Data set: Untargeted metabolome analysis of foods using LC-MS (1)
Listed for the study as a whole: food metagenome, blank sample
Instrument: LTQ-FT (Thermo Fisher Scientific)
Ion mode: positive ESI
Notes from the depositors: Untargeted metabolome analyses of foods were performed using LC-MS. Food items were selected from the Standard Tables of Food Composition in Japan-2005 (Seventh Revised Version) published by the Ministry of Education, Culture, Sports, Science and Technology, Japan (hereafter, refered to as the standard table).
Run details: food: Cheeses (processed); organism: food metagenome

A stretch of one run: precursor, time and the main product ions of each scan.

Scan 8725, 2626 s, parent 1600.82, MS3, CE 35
(1066.5035 0.175) (1121.8420 0.140) (1138.6174 0.187) (1160.6527 0.151) (1210.7946 0.134) (1231.0383 0.139) (1241.4255 0.155) (1257.6619 0.131) (1275.2153 0.177) (1275.9119 0.135) (1353.3872 0.179) (1355.7571 0.167) (1371.5077 0.129) (1388.9161 0.563) (1389.6552 0.467) (1397.6057 0.200) (1486.5988 0.232) (1487.6826 0.190) (1546.7307 0.193) (1547.6667 0.139) (1554.5844 0.138) (1564.2516 0.134) (1564.9161 0.687) (1565.8252 0.330) (1571.7943 0.144) (1581.7883 0.730) (1582.7670 1.000) (1583.8763 0.225)

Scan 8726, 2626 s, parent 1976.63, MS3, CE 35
(1791.7017 0.106) (1799.7759 0.072) (1845.5562 0.051) (1856.6895 0.272) (1863.7952 0.583) (1891.6348 0.051) (1897.9163 0.123) (1907.2688 0.073) (1911.5669 0.097) (1912.9146 0.153) (1928.2664 0.334) (1934.9172 0.143) (1935.7048 0.072) (1938.4961 0.665) (1939.7371 0.475) (1940.4514 0.068) (1945.9380 0.125) (1952.3943 0.088) (1956.3586 0.617) (1959.3291 0.061) (1960.8894 0.378) (1964.7659 0.422) (1965.9172 0.053) (1967.0535 0.197) (1968.4700 1.000) (1969.8274 0.052) (1971.3923 0.657) (1974.2952 0.493)

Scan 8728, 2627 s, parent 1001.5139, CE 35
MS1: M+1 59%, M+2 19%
(337.3056 0.048) (365.2491 0.083) (512.3843 0.048) (528.3538 0.063) (577.4232 0.097) (594.4377 0.464) (630.3668 0.026) (724.5027 0.057) (741.4611 0.279) (744.4187 0.086) (754.5825 0.035) (772.4939 0.462) (869.5800 0.032) (887.5690 0.033) (984.4663 1.000)

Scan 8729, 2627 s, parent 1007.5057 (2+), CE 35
(415.3408 0.196) (791.5681 0.066) (800.4683 0.052) (845.7294 0.118) (867.4902 0.063) (887.9633 0.074) (896.7850 0.195) (905.4758 0.114) (906.1272 0.095) (951.2927 0.099) (989.8511 0.082) (1138.5579 0.057) (1266.6293 0.080) (1275.5393 0.052) (1389.6454 0.105) (1390.5851 0.051) (1468.7710 0.105) (1479.6530 0.095) (1581.7042 0.093) (1582.7822 0.078) (1599.8668 1.000) (1600.8165 0.509) (1689.7711 0.117) (1867.8817 0.054) (1954.7767 0.191) (1963.9377 0.078) (1980.5050 0.243) (1992.9222 0.053)

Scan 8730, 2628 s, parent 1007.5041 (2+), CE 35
(415.2834 0.123) (845.5526 0.074) (887.5293 0.054) (896.4897 0.126) (897.1860 0.053) (905.4915 0.147) (950.9635 0.085) (989.7013 0.090) (1138.6267 0.055) (1266.6274 0.056) (1275.6077 0.061) (1389.6492 0.060) (1468.7863 0.107) (1479.7051 0.059) (1581.7657 0.077) (1582.8567 0.060) (1599.7865 1.000) (1600.8713 0.117) (1689.7889 0.102) (1903.3206 0.055) (1915.8905 0.067) (1928.4827 0.139) (1939.7391 0.106) (1953.8004 0.090) (1959.7975 0.187) (1963.3962 0.062) (1975.3182 0.152) (1984.2626 0.225)

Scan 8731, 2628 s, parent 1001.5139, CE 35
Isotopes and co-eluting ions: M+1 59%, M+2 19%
(337.3141 0.068) (365.2327 0.110) (512.3003 0.059) (528.3264 0.058) (529.3856 0.028) (577.3179 0.128) (578.4015 0.030) (594.3972 0.519) (595.3587 0.157) (609.4714 0.024) (724.4825 0.045) (741.4355 0.237) (742.4595 0.106) (744.3871 0.088) (745.4617 0.038) (754.5413 0.030) (772.4294 0.460) (773.4872 0.241) (869.4460 0.032) (870.5970 0.028) (984.4430 1.000) (985.5773 0.598)

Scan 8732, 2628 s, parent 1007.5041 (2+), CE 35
(415.2042 0.217) (416.2236 0.069) (845.8051 0.127) (867.6792 0.081) (887.7969 0.092) (896.7897 0.193) (905.5061 0.099) (906.1692 0.119) (951.2788 0.133) (989.9133 0.079) (1275.4958 0.079) (1389.6864 0.080) (1390.6010 0.084) (1468.6942 0.096) (1469.7888 0.083) (1479.6361 0.086) (1480.6417 0.107) (1581.6892 0.095) (1582.7946 0.112) (1583.8125 0.084) (1599.7609 1.000) (1600.8011 0.919) (1601.8425 0.351) (1689.8347 0.079) (1690.8777 0.105) (1886.8230 0.300) (1986.5995 0.129) (1994.5129 0.088)

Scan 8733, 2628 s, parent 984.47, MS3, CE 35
(337.3440 0.105) (365.3070 0.199) (423.2129 0.040) (462.2283 0.040) (479.5330 0.047) (480.3588 0.032) (512.4023 0.068) (531.3562 0.053) (544.3848 0.082) (549.4609 0.043) (559.3557 0.137) (576.3337 0.042) (577.4193 1.000) (609.3938 0.052) (620.3822 0.060) (722.2844 0.037) (724.4772 0.586) (744.4465 0.092) (754.4473 0.034) (772.4084 0.388) (774.2784 0.032) (775.4304 0.194) (803.3757 0.039) (821.5715 0.047) (912.6014 0.066) (938.3972 0.058) (956.5518 0.335) (966.5520 0.262)

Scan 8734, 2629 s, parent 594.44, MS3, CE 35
(183.1025 0.092) (230.0980 0.089) (252.0874 0.048) (337.2549 0.637) (365.2554 1.000) (440.2786 0.071) (462.4125 0.136) (559.1744 0.039) (576.5391 0.097) (577.4922 0.692)

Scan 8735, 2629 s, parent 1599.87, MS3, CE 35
(643.5475 0.171) (796.4153 0.229) (887.6795 0.200) (897.0571 0.168) (1065.2661 0.217) (1153.5291 0.241) (1160.5547 0.215) (1178.8228 0.310) (1275.7126 0.507) (1323.8168 0.240) (1353.4106 0.173) (1355.7604 0.249) (1370.3137 0.291) (1371.4229 0.312) (1388.6246 0.818) (1389.5927 0.377) (1469.2146 0.172) (1486.7667 0.527) (1538.0438 0.312) (1546.3036 0.413) (1555.9471 0.214) (1563.7048 0.794) (1564.8202 0.792) (1565.9281 0.250) (1569.9286 0.190) (1571.8494 0.729) (1581.7006 0.797) (1582.7650 1.000)

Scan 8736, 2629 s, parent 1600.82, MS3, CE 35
(490.0005 0.132) (792.3999 0.155) (1007.5972 0.130) (1008.6360 0.127) (1047.8934 0.116) (1100.6099 0.108) (1145.2225 0.109) (1153.5303 0.143) (1179.8008 0.110) (1275.5918 0.181) (1276.8632 0.189) (1331.9429 0.119) (1353.9557 0.124) (1354.6555 0.101) (1370.5503 0.310) (1388.8268 0.342) (1389.9424 0.482) (1451.8918 0.104) (1529.6908 0.111) (1537.9906 0.127) (1546.0282 0.152) (1552.8418 0.143) (1563.6312 0.499) (1564.6163 0.476) (1572.7002 0.104) (1581.7667 0.705) (1582.7533 1.000) (1583.6174 0.471)

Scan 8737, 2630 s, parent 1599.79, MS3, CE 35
(795.2370 0.161) (806.7700 0.186) (942.5970 0.288) (967.3956 0.197) (1043.7604 0.139) (1121.6029 0.127) (1135.4568 0.160) (1153.5356 0.129) (1178.5336 0.312) (1222.5844 0.133) (1275.9792 0.299) (1352.9435 0.153) (1371.6499 0.140) (1372.8794 0.129) (1389.0127 0.382) (1389.9131 0.138) (1477.5890 0.144) (1486.8634 0.240) (1523.5020 0.164) (1537.8757 0.129) (1546.8800 0.387) (1555.8594 0.204) (1563.8500 0.332) (1564.8142 0.350) (1571.8405 0.250) (1581.5978 1.000) (1582.2084 0.174) (1582.8988 0.135)
